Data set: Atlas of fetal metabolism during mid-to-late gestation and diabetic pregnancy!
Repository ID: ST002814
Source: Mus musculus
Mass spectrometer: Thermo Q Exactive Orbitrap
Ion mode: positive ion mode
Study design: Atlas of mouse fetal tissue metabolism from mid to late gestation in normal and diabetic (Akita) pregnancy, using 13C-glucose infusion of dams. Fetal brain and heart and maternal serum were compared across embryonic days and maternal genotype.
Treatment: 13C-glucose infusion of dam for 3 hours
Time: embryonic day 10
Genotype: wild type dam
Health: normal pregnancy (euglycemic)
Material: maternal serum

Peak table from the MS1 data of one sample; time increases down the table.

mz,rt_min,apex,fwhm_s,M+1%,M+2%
217.1790,10.36,1.4e4,47,-,-
146.0266,10.36,1.3e4,31,-,-
100.1017,10.36,1.3e4,20,-,-
223.0956,10.36,1.2e4,51,-,-
315.9364,10.36,1.2e4,27,-,-
128.1068,10.36,8.8e3,51,-,-
257.9315,10.42,1.2e5,24,-,-
176.9610,10.42,9.8e4,27,-,-
429.0101,10.42,5.3e4,20,-,-
193.9875,10.42,4.6e4,27,-,-
240.9049,10.42,4.4e4,20,-,-
158.1171,10.42,2.6e4,398,-,-
331.0732,10.42,2.4e4,20,-,-
625.9117,10.42,2.4e4,17,-,-
273.9057,10.42,2.1e4,17,-,-
212.0580,10.42,2.1e4,37,-,-
310.9811,10.42,1.8e4,17,-,-
204.1224,10.42,1.4e4,47,-,-
252.9762,10.47,3.6e5,20,-,-
137.9828,10.47,3.2e5,20,-,-
230.9944,10.47,1.2e5,17,-,-
367.9695,10.47,1.1e5,17,-,-
597.9564,10.47,7.4e4,13,-,-
235.9497,10.47,6.7e4,17,-,-
372.9248,10.47,4.3e4,17,-,-
212.0847,10.47,3.6e4,37,-,-
254.9719,10.47,3.1e4,17,-,-
212.0860,10.47,2.9e4,24,-,-
268.9498,10.47,2.8e4,17,-,-
120.9565,10.47,2.3e4,17,-,-
179.0092,10.47,2.3e4,17,-,-
602.9117,10.47,2.3e4,13,-,-
293.1631,10.47,2.1e4,17,-,-
256.9270,10.47,1.7e4,24,-,-
191.0327,10.47,1.5e4,17,-,-
139.9786,10.47,1.4e4,17,-,-
325.1420,10.47,1.3e4,379,-,-
363.0140,10.53,1.4e5,13,-,-
371.0185,10.53,8.3e4,37,-,-
482.9630,10.53,6.5e4,13,-,-
250.0166,10.53,6.5e4,17,-,-
153.9567,10.53,4.5e4,17,-,-
306.0256,10.53,3.0e4,17,-,-
388.0450,10.53,2.9e4,37,-,-
469.0332,10.53,2.9e4,17,-,-
487.9183,10.53,2.3e4,17,-,-
452.0060,10.53,1.1e4,20,-,-
215.1632,10.53,1.0e4,100,-,-
217.9873,10.53,8.5e3,14,-,-
257.1679,10.53,7.7e3,34,-,-
192.0497,10.59,3.9e4,17,-,-
183.9646,10.59,3.4e4,24,-,-
228.1222,10.59,2.1e4,185,-,-
244.1169,10.59,1.1e4,47,-,-
212.1362,10.59,9.7e3,27,-,-
376.1221,10.64,1.5e4,14,-,-
254.9381,10.64,7.3e3,17,-,-
142.9476,10.70,4.8e4,10,-,-
334.9638,10.70,3.6e4,10,-,-
331.0524,10.70,3.2e4,20,-,-
337.0600,10.70,1.6e4,10,-,-
179.0479,10.70,6.2e3,59,-,-
175.1436,10.76,7.0e4,17,-,-
164.1277,10.76,2.6e4,24,-,-
398.9542,10.76,1.5e4,13,-,-
531.1530,10.76,1.4e4,13,-,-
215.0470,10.76,1.2e4,13,-,-
168.0958,10.76,4.4e3,73,-,-
230.9893,10.81,3.4e5,13,28,17
212.0673,10.81,2.8e5,13,-,-
218.0254,10.81,2.7e5,13,25,4
407.0414,10.81,1.8e5,13,-,-
193.0337,10.81,1.4e5,13,-,-
429.0232,10.81,1.3e5,17,-,-
213.0703,10.81,1.2e5,13,-,-
408.0448,10.81,1.0e5,13,-,-
147.0283,10.81,8.8e4,13,-,-
409.0480,10.81,8.1e4,13,-,-
430.0267,10.81,7.4e4,17,-,-
172.1156,10.81,5.9e4,368,-,-
431.0299,10.81,5.8e4,17,-,-
268.0651,10.81,5.8e4,13,-,-
410.0512,10.81,4.6e4,13,-,-
266.9654,10.81,4.5e4,20,-,-
509.1705,10.81,4.4e4,17,-,-
194.0371,10.81,3.8e4,13,-,-
256.0417,10.81,3.6e4,13,-,-
432.0332,10.81,3.4e4,17,-,-
252.9709,10.81,3.2e4,24,-,-
214.0738,10.81,3.1e4,13,-,-
175.0232,10.81,3.0e4,13,-,-
195.0405,10.81,2.7e4,13,-,-
233.9993,10.81,2.6e4,13,-,-
148.0316,10.81,2.3e4,13,-,-
139.0021,10.81,2.3e4,13,-,-
283.9918,10.81,2.2e4,24,-,-
444.9972,10.81,2.0e4,17,-,-
409.0178,10.81,2.0e4,13,-,-
288.9473,10.81,1.8e4,20,-,-
129.0180,10.81,1.8e4,13,-,-
